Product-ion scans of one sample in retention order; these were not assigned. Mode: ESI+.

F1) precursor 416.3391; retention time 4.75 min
109.0651:21  147.1106:20  218.9972:19  227.1286:29  233.0086:23  240.2173:22  248.1529:29  260.1377:24  293.1494:26  294.7051:18  297.2372:23  303.2002:21  305.7246:21  319.1751:21  324.0931:20  332.9914:20  342.2459:31  356.8972:25  373.2651:19  376.2198:19  381.2156:28  388.2258:20  396.2737:22  399.2388:100  400.2331:21  401.2609:26  414.1265:22  414.2736:21

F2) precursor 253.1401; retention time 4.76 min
91.0518:26  103.0182:19  135.9732:14  145.9903:35  163.0757:22  173.1898:31  183.0879:33  185.1538:19  191.1122:29  211.1267:28  221.2293:22  222.1270:40  222.7563:8  237.8574:7  239.2344:19  253.1396:100

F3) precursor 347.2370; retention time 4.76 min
139.9915:18  147.1154:21  156.1023:24  177.0160:10  184.1262:15  219.1298:6  223.0861:21  233.0572:13  241.2331:26  248.8494:15  254.0593:22  268.1945:15  272.0768:6  273.1808:16  287.1294:28  287.1957:100  288.1926:20  293.2482:24  307.2680:17  308.1966:21  310.1631:19  311.2330:15  313.2796:21  331.2615:21  332.1676:21  344.9054:8  345.1507:19

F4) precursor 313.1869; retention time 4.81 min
93.0625:64  118.0834:51  125.0938:43  135.0859:46  137.1313:48  141.0815:44  157.9152:76  171.0958:17  177.0293:51  195.0027:46  203.1024:43  212.9794:58  250.2547:31  261.1756:46  277.1356:43  277.2118:42  279.1906:100  280.1949:50  280.2784:52  289.1428:58  293.1121:33  294.2443:74  295.2385:49  297.2044:30  311.0997:39  311.1680:52  311.2208:35  311.2506:33

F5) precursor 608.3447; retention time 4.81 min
133.0834:54  143.1026:67  173.1270:48  186.0865:53  215.1097:63  243.1378:60  269.9704:55  272.2017:56  279.8521:56  301.8401:55  305.2031:49  308.8609:60  309.1927:60  329.9627:56  340.1471:57  397.1142:75  469.0403:66  488.4810:62  490.2595:48  519.3228:49  549.2509:52  556.2266:55  572.8887:51  597.3391:55  599.2585:52  602.3315:51  605.3239:91  606.3628:100

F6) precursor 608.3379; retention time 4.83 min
165.0948:64  177.1088:66  181.9375:62  199.1317:55  209.1134:52  211.1384:68  221.1347:78  237.1584:60  287.1060:62  296.1488:68  324.1542:78  337.2393:56  350.1923:57  351.1873:53  371.3954:65  396.0285:65  413.1838:55  459.8670:58  462.0717:58  510.7153:73  576.3445:71  587.1949:83  589.3486:56  593.3594:68  594.1934:86  605.3045:87  605.3636:100  606.3452:97

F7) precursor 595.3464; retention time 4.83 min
92.9454:24  121.0567:31  215.1390:39  243.1503:31  254.1419:26  256.1254:29  270.8409:43  279.1103:26  301.1353:27  328.1939:31  346.2078:27  356.2661:24  363.0062:39  364.2091:30  377.1896:27  433.1140:26  454.7603:30  457.2718:39  481.2685:25  491.3486:26  503.3174:27  507.8187:25  541.3141:35  577.2889:33  577.3798:27  585.9949:31  593.3272:100  595.3446:92

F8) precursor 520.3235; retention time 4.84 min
165.0845:36  177.1158:50  209.0760:55  211.1326:56  217.0580:42  218.0854:39  219.1240:46  250.1604:59  263.1993:48  280.0853:42  296.1420:49  309.1688:39  349.2024:40  361.0940:42  368.2268:46  370.4181:43  404.1285:43  413.7827:37  417.1737:60  421.2618:48  466.2776:39  484.2811:45  498.5250:51  502.3223:39  506.3892:53  507.3031:42  517.2679:100  517.3114:54

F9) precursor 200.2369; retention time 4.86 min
95.0621:19  97.9890:20  120.1185:16  155.1095:15  172.1100:18  174.9781:19  180.9511:17  184.1426:26  185.0944:16  200.2348:100

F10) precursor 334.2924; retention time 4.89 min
107.0812:28  111.0822:19  120.0629:22  125.0226:18  128.9809:24  130.9980:22  141.0887:19  149.0942:18  167.0696:18  197.1792:16  237.2289:20  239.2562:20  245.0968:19  271.7424:24  273.0069:19  274.0502:27  277.1424:20  280.2586:32  285.0664:21  287.1601:18  289.0787:20  298.2802:44  315.2661:21  316.2818:77  317.3047:22  321.1446:32  332.3152:50  334.2885:100

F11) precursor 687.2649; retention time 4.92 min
124.0765:26  143.0622:20  208.0931:23  217.1578:24  225.0762:20  311.1911:23  427.2572:23  432.1744:22  437.2470:23  494.2599:22  510.0455:31  526.5084:28  563.9033:21  568.2023:20  604.1549:20  630.8468:20  633.2482:25  635.3533:24  652.3746:23  652.8730:22  653.3745:24  671.3785:22  678.8864:25  683.3684:23  683.9304:22  684.3728:30  685.4036:26  687.2601:100

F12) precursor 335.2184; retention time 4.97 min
107.0585:11  123.0765:15  143.0455:9  159.0150:12  167.0746:13  181.1572:13  187.1413:13  189.9477:10  203.1393:12  223.1278:12  236.1328:16  245.1528:9  258.2061:12  259.1919:5  268.9316:9  276.2022:12  277.1754:9  294.0873:9  298.2724:13  298.7090:4  314.2139:8  316.2785:20  317.2855:19  319.2144:11  326.9620:5  333.1627:10  333.2098:30  335.2185:100

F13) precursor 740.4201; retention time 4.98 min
133.0926:20  171.0985:13  171.1385:17  213.1151:13  228.2608:14  255.1200:15  257.9120:16  333.1515:15  437.2320:13  465.0408:14  502.1527:13  520.3210:13  550.0627:16  619.3833:15  641.2656:18  642.2487:15  674.3723:14  691.2617:15  707.9380:18  729.4543:13  729.9296:14  730.4405:15  737.5734:19  737.9359:16  738.3636:15  738.4142:22  738.4559:18  740.4177:100

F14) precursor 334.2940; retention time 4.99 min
123.0390:10  125.1094:11  145.0830:9  171.1142:12  172.9805:8  189.0464:9  191.0491:9  194.1118:9  203.8150:10  230.0112:11  240.9985:8  245.0874:8  248.1407:11  251.2349:13  257.1552:10  263.2284:8  273.1383:8  274.0534:12  279.1536:10  280.2619:9  281.2656:9  288.2334:8  298.2714:16  299.2735:9  316.2820:36  317.2934:10  332.1931:8  334.2929:100

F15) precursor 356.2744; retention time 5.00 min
165.0871:23  183.1717:31  195.0973:38  195.1807:23  207.1039:32  216.0916:29  219.2095:31  225.1299:23  238.9915:23  240.1250:21  254.2499:27  255.0756:13  255.2027:35  270.1733:31  271.9261:30  275.0954:35  275.1284:23  285.2814:26  297.2011:24  322.2581:7  337.2321:26  341.1905:19  354.2071:23  354.3044:24  356.2747:100

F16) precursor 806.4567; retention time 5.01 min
129.0871:59  289.1193:66  310.2791:69  351.2358:81  359.0248:56  361.1205:55  366.2705:72  401.2773:56  407.2590:78  414.9494:59  423.1947:64  528.9771:63  547.1172:83  580.2957:73  623.1432:70  669.3897:69  670.3065:61  736.2663:94  737.2709:59  763.8533:66  784.4668:69  803.5204:66  803.6219:89  803.7517:97  803.9688:58  804.4200:66  804.4910:70  806.4534:100

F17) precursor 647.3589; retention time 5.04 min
98.0028:23  125.0649:31  135.0744:24  155.1095:24  169.1001:21  211.1241:20  243.1473:25  251.1141:22  261.1019:20  266.0644:23  304.9704:23  314.0800:21  319.1748:26  335.2216:29  365.1365:20  395.2108:22  402.2347:25  446.2202:23  462.0719:24  477.2781:21  532.5624:27  545.3035:21  579.3518:30  583.3294:31  616.3465:20  623.1931:27  645.3532:24  647.3632:100

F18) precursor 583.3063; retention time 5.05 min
143.1027:33  162.0686:29  169.0587:30  182.0987:47  243.0015:31  243.1691:43  263.1123:33  267.1659:37  277.1445:49  290.0879:31  301.0664:32  320.1932:36  376.1007:36  379.2177:34  381.2044:35  382.0325:35  431.1947:43  434.2165:32  449.0538:34  449.2605:32  511.2554:31  517.6964:45  531.2957:37  541.1663:32  546.3031:31  551.3193:35  580.3340:44  583.3049:100

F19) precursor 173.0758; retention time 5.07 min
116.0552:15  125.1273:7  130.0068:8  130.9661:3  141.9481:12  143.9778:6  156.9665:11  171.0440:10  173.0775:100

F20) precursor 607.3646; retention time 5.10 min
99.0398:19  117.0520:20  119.0825:20  133.1293:20  161.0996:22  253.0929:20  291.1156:22  291.1530:24  293.1258:33  293.2076:22  297.1222:21  415.2291:20  439.0940:25  440.7051:23  444.2297:23  456.2766:21  463.2488:19  504.7604:18  506.3175:21  546.9635:19  591.2768:22  604.2379:21  604.3814:22  605.1384:19  605.3909:28  605.6035:22  605.7112:23  607.3625:100

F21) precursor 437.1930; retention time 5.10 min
125.0560:26  129.0826:38  137.0871:31  141.0721:30  171.1319:36  173.1401:34  184.0777:23  188.1009:28  209.0069:28  212.1198:23  269.1471:14  295.7277:26  306.1147:23  316.1570:20  324.2689:4  333.1660:26  339.2120:22  374.3581:18  374.8974:23  376.1777:24  387.2073:39  391.9127:28  400.2135:26  403.0411:14  403.8085:25  435.1996:22  435.2578:71  437.1965:100

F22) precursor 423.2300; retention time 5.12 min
127.1118:100  171.1375:65  180.8573:71  188.1090:68  207.0923:56  227.0239:63  227.2068:73  252.9948:63  263.1379:85  263.1734:71  287.7065:63  293.1768:73  295.2043:95  300.3139:58  336.0636:81  337.1223:77  348.1432:63  350.9113:74  351.2058:58  355.1588:66  362.9872:77  363.1312:58  376.1969:68  392.2594:60  395.6602:74  405.2373:71  412.7389:85  421.2670:89

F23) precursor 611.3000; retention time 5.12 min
108.0885:8  125.0916:13  128.0288:11  197.0897:11  229.1487:9  269.0883:8  291.1631:11  325.7361:8  366.0418:9  385.2010:9  428.2325:9  443.2152:12  444.2003:9  451.9171:12  452.7213:9  454.0603:9  459.2270:9  501.9744:10  521.2883:11  527.2025:10  547.2054:9  576.1896:12  580.2714:9  594.3582:10  609.2524:9  609.2909:9  609.3760:13  611.3049:100

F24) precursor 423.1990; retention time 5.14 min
109.0922:28  125.0938:33  131.0002:35  143.1026:35  153.0862:24  171.1402:32  183.0774:32  188.1036:36  205.8028:30  227.2189:25  267.1603:42  294.1727:45  299.1357:35  323.1769:26  323.6672:33  339.1827:28  359.2020:28  362.9076:27  365.2809:33  366.9410:40  368.7081:33  378.6907:36  405.2655:30  414.2609:30  420.2400:35  421.2551:49  421.3016:30  423.1967:100

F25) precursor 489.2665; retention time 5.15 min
135.0050:27  155.1070:31  167.1030:28  171.1366:45  172.0943:27  177.0506:25  184.0103:28  199.0896:27  206.0770:36  213.0745:24  225.1180:28  238.0080:23  249.1162:33  287.0858:27  297.1428:25  313.1918:27  371.2421:26  381.0644:23  389.2423:36  425.0183:24  427.1255:27  436.2589:28  437.0865:28  451.1984:30  469.3379:27  478.5047:25  487.2936:61  489.2641:100

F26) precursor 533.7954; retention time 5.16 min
131.0845:46  133.0605:47  171.1360:100  184.0777:42  192.0737:58  193.1204:67  200.1664:52  254.1292:49  299.8554:69  316.1924:51  329.1896:87  360.8860:44  361.1884:47  417.2184:62  463.0988:53  463.2530:62  487.2371:69  497.5035:57  497.8764:52  501.3192:43  511.0031:55  513.3585:47  519.3273:43  523.7356:48  526.2525:45  531.2704:81  531.3428:96  533.8021:54

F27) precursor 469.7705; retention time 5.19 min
119.0847:77  133.0766:68  166.0936:44  183.0936:42  193.0458:61  195.0946:65  197.0423:53  197.1290:100  205.0841:53  209.0502:58  259.0768:72  349.1839:44  351.3068:42  370.1234:52  395.0986:66  399.1316:45  403.2011:51  409.1891:49  413.2447:44  431.2897:66  432.2987:41  450.2353:45  453.2383:58  453.3358:63  467.2540:49  467.2882:58  467.7615:82  468.2084:58

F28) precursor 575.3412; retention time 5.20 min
125.0650:13  125.0919:13  210.7860:15  227.1293:43  245.1360:38  268.1330:12  294.2139:16  311.3528:13  369.2269:58  370.2281:21  387.2398:100  399.2327:13  415.2289:41  436.2967:12  440.2745:16  465.2988:12  470.7188:13  526.5140:13  538.3324:13  539.3231:18  540.3258:20  541.3285:15  557.3360:74  557.5139:13  559.3420:13  572.3561:13  573.1907:17  573.3643:18

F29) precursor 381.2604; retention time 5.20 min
109.0591:21  153.1306:17  156.1150:19  183.1368:22  206.1771:25  237.1187:15  237.1769:16  263.1027:16  281.0922:15  281.1923:18  293.1328:14  309.1796:16  319.1863:21  327.1171:21  334.8684:14  338.0038:22  340.1659:16  340.1953:17  347.6722:18  351.0309:23  361.2267:14  361.2645:14  365.2545:18  371.7371:25  379.2151:19  379.2478:34  379.3457:19  381.2589:100

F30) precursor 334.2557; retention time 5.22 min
108.0741:65  110.0944:54  127.0020:65  172.1075:56  175.1387:67  189.8354:73  207.1326:100  215.1829:73  227.1921:54  240.9924:85  255.1997:21  259.0448:77  273.2207:83  274.2216:54  275.1946:67  286.0821:83  290.2615:63  291.2517:62  295.1943:85  299.2014:85  302.1794:73  316.2281:75  316.2776:71  317.2091:56  319.1934:73  327.0307:86  331.1172:63  332.3169:48

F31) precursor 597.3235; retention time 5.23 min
133.0880:14  135.0790:15  139.0725:13  185.9970:13  214.0662:16  254.1325:13  255.2345:12  267.0325:13  267.1463:13  269.1112:13  272.0639:19  292.2270:14  323.2520:17  327.1241:13  391.2276:12  435.2371:14  458.9415:15  461.2892:14  492.2887:13  525.2990:23  543.4090:13  549.7829:14  551.3285:14  555.6638:15  570.5004:15  595.3412:34  595.3922:17  597.3229:100

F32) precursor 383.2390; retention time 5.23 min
85.9267:16  141.0295:18  152.1029:23  157.0836:23  171.0985:18  193.8817:16  206.0256:13  210.9274:21  225.1120:30  252.7638:11  255.1423:5  256.9574:25  265.1238:18  279.8156:22  282.0270:13  290.8611:16  293.1497:13  310.1284:21  320.9092:19  320.9912:24  322.2367:16  367.2194:13  379.7564:7  381.1538:19  381.2581:89  381.3053:24  383.2427:100

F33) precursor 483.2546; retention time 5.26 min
101.8982:24  119.0868:26  147.0793:23  185.0320:23  195.1055:25  217.0756:27  221.2560:28  231.0868:26  241.1652:23  251.1717:23  253.1467:26  268.2598:29  269.1046:22  295.1954:33  339.3109:24  390.7238:22  396.1432:37  411.1838:33  446.3334:25  447.1873:21  448.2231:22  449.2432:23  449.7960:33  451.0841:30  471.2020:21  477.2430:26  481.2771:27  483.2583:100

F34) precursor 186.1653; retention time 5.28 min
100.9302:14  125.9812:8  128.0987:11  128.1189:11  130.1088:12  142.1211:40  142.9550:13  143.1217:15  143.9896:10  156.1322:7  157.1434:17  163.9385:12  167.1415:11  174.9727:14  175.0859:15  182.1577:17  182.2168:3  184.0372:9  184.1715:15  186.1652:100

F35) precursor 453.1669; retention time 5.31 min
82.1180:5  99.0398:6  105.0684:5  113.0921:6  166.0576:7  177.0135:6  209.0414:6  222.1272:7  227.1199:5  280.3151:6  292.1249:6  295.1873:6  314.1151:9  323.2198:7  324.2366:6  341.2418:7  363.1996:5  386.1077:6  393.3164:8  395.2803:6  406.9658:6  428.9494:6  432.2364:6  441.7125:7  450.2857:6  451.2974:5  451.3843:8  453.1689:100

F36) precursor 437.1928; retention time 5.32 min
122.0653:5  139.1264:4  142.9955:3  177.0638:3  213.0193:3  214.2409:3  233.0331:5  261.1179:3  274.7885:4  294.2171:3  295.1599:4  309.2633:3  315.1706:4  333.1915:4  353.0282:4  357.1908:4  372.9695:3  376.2627:4  377.1897:4  385.2167:4  392.3265:3  393.1902:3  395.2171:3  405.3496:3  410.3813:5  419.2778:3  435.2722:6  437.1948:100

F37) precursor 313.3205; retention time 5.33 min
107.0791:7  131.0002:8  133.0743:8  137.1221:8  163.8926:9  175.0043:6  188.1500:6  190.1260:7  211.8040:10  229.0042:9  233.1577:6  238.9515:7  243.2031:9  256.1286:8  264.1655:7  268.2592:25  269.2682:12  270.2714:8  271.2669:6  277.2086:6  278.0209:10  295.2249:9  300.2864:7  307.9489:11  311.1279:7  311.1595:6  311.7039:7  313.3188:100

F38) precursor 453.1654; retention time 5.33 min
120.0377:20  139.0701:26  193.0043:20  208.1361:22  212.1372:27  224.0444:21  229.0916:21  231.1897:18  241.0541:19  243.1224:22  274.1621:29  317.1911:19  321.2194:20  321.2479:32  347.6905:17  383.2079:23  393.3047:20  419.2859:16  420.2482:19  437.3112:21  450.2236:24  450.3238:15  450.3661:19  451.2356:18  451.2531:19  451.2670:21  451.3499:16  453.1659:100

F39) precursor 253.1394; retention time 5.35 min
112.9441:19  159.1556:25  171.9874:35  191.1703:16  195.0944:23  197.0535:16  205.1240:29  207.1211:26  229.0525:17  233.1638:23  233.1882:27  251.1214:21  251.2192:40  253.1394:100

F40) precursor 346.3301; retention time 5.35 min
136.0871:19  160.9937:26  199.1687:28  227.0541:20  233.0605:30  237.0788:20  237.2290:25  238.2415:38  240.9769:32  241.2242:33  244.1227:19  244.2906:22  249.1606:29  276.1693:25  284.2908:31  285.3084:31  299.8694:37  301.1286:16  305.2207:46  306.0522:21  308.2844:23  329.2621:13  344.1339:22  346.3281:100

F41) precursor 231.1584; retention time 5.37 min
92.0707:37  94.0694:43  96.9556:35  110.0589:32  111.0738:18  112.0807:38  136.0406:36  140.0741:26  140.1047:10  148.0972:70  156.9889:24  157.1186:38  176.9580:21  178.9250:19  185.1177:100  185.1621:25  186.1184:42  203.0799:35  203.1295:29  210.1104:35  229.2604:22  229.2815:39

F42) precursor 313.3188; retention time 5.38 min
106.0827:25  111.0738:22  131.8535:23  140.1165:36  146.0218:22  154.1345:24  175.0149:21  192.1924:24  193.1343:32  195.1029:26  221.0372:20  248.1784:20  250.1227:37  252.9760:25  253.2609:22  268.2592:55  269.2650:18  269.3203:38  273.1187:30  275.2408:23  277.2233:24  280.2748:23  281.3124:23  295.2387:26  298.3138:20  307.2300:23  311.2263:28  313.3214:100

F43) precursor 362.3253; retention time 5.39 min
104.0490:12  108.0761:15  167.1442:13  207.1440:11  226.2451:11  232.0651:10  240.1250:9  249.0161:9  249.1605:10  250.0786:13  250.1919:12  251.1213:13  265.1206:13  277.2517:10  284.1163:6  294.9617:8  308.3052:9  313.0087:9  316.8758:13  326.3135:12  327.3149:12  338.6955:8  344.3137:49  345.3206:30  346.3153:8  355.1328:10  360.3193:8  362.3256:100

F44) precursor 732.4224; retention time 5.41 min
199.1689:16  229.1579:13  344.3133:20  345.2015:14  345.3145:12  366.2995:18  367.3300:15  379.2176:11  393.2215:12  412.2823:11  437.1975:12  452.2897:14  472.7760:15  475.1458:12  488.2570:11  653.3781:12  666.3812:11  675.3703:12  687.3956:12  692.7748:11  710.4114:11  728.9088:14  729.0915:12  729.2151:12  729.9377:39  730.4229:19  730.5699:16  732.4166:100

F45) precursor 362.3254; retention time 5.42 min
99.0398:15  146.1660:10  155.0127:13  177.1246:17  178.0767:14  188.0381:11  193.1231:17  205.0526:13  228.1076:18  237.1430:13  250.0848:11  296.0152:15  297.1290:16  297.7055:15  298.7159:16  303.1900:14  305.0988:15  307.7916:10  308.2806:11  308.3051:12  326.3070:13  327.2032:16  330.3279:16  330.6897:12  342.3123:11  344.3143:63  358.3161:13  362.3219:100

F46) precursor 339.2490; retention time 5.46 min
118.0682:100  167.1389:62  211.0574:62  255.0977:81  255.9215:56  259.1662:68  274.1257:70  278.0805:68  281.9433:63  283.1609:52  297.0569:87  309.3682:63  321.1622:62  337.1040:30  337.2256:76  337.6852:94

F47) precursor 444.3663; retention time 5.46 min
203.1080:28  236.2122:18  243.1626:23  247.1634:19  261.0727:28  263.1572:19  265.1431:22  267.1169:17  298.1589:18  300.9557:26  306.9752:19  308.2980:18  315.2482:18  319.1326:19  325.2751:32  326.2774:22  330.1036:19  335.1776:20  341.2380:21  368.3641:20  406.2675:18  409.3135:17  415.7522:22  425.2602:17  436.2878:22  442.1976:25  442.2520:17  444.3718:100

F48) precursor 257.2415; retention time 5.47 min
101.0582:72  129.0667:64  133.0880:70  136.0823:36  159.0124:89  162.1216:60  185.1024:100  214.1098:74  215.0251:89  222.1805:96

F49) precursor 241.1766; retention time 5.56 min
149.0917:13  154.1284:18  156.1074:5  175.1623:13  186.0974:19  187.1169:20  197.1037:13  198.9744:19  203.1762:10  220.1061:19  223.1091:18  223.1209:13  241.1762:100

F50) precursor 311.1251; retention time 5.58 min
125.0559:14  131.9174:6  137.0987:5  141.1004:11  142.9356:11  165.0896:14  179.0394:9  193.1646:12  211.0950:12  218.2676:7  226.9339:18  249.1809:10  252.2736:13  268.1588:12  270.9227:6  293.1700:10  294.1521:9  296.2823:12  309.2047:12  311.1278:100

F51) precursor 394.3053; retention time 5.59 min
110.0691:15  123.0588:10  126.0192:13  136.9170:16  139.0513:19  141.0838:12  156.0770:13  209.9631:12  227.0539:13  227.9754:11  257.1934:14  260.0416:13  267.1592:14  311.1286:16  319.1362:15  337.1114:18  344.3810:13  346.1003:14  348.2918:10  349.1242:14  359.2094:15  362.1952:11  372.1743:13  376.3166:11  380.3343:11  392.1883:12  392.2357:10  394.3054:100

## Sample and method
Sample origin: Homo sapiens
Mass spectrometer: maXis
Study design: Skin swabs from many body sites of two healthy volunteers were analysed by LC-MS/MS to map the molecular composition of the skin surface in 3D. Beauty products used by the subjects and blanks are also included.
Sample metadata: clinical group: healthy; extract: ethanol-water (1:1); material: skin swab; method: electrospray ionization (positive), C18 reverse phase, maXis Impact
Study: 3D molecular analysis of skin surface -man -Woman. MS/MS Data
